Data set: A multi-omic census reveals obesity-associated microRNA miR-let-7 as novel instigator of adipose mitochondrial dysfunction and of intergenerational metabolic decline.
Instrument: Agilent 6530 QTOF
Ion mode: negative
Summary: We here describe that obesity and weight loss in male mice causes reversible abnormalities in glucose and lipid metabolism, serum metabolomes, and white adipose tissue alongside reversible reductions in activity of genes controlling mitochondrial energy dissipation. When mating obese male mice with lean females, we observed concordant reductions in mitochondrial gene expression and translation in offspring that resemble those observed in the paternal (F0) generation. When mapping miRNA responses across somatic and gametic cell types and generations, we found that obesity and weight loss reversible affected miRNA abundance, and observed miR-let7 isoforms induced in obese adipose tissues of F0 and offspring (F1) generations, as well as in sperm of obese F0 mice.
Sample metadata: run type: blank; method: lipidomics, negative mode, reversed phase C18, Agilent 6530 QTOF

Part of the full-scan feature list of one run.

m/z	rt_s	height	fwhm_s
1043.025	679	9.6e2	5
411.023	679	9.4e2	8
334.017	679	9.2e2	7
203.032	679	1.7e3	55
311.170	679	1.6e3	13
792.030	679	1.4e3	8
561.000	679	1.2e3	7
381.233	679	1.1e3	9
294.180	679	1.1e3	5
373.206	679	1.0e3	6
155.032	680	1.6e3	9
581.040	680	1.5e3	5
382.137	680	1.4e3	24
717.033	680	1.2e3	15
179.063	680	1.2e3	14
888.997	680	9.3e2	20
478.993	680	1.7e3	78
269.247	680	1.3e3	7
976.959	680	9.9e2	4
467.008	680	9.7e2	21
378.105	680	9.5e2	7
161.047	680	9.4e2	6
704.007	680	9.3e2	8
643.218	680	9.3e2	21
455.202	680	9.2e2	5
948.986	681	1.2e3	6
793.011	681	1.1e3	6
499.173	681	9.6e2	11
203.106	681	9.3e2	5
486.989	681	9.2e2	7
325.187	681	1.5e3	85
303.004	681	1.2e3	14
198.043	681	1.2e3	7
930.981	681	1.1e3	27
921.020	681	1.0e3	17
430.970	681	9.7e2	11
179.062	682	1.6e3	37
423.131	682	1.4e3	2
221.006	682	1.3e3	10
202.040	682	1.2e3	3
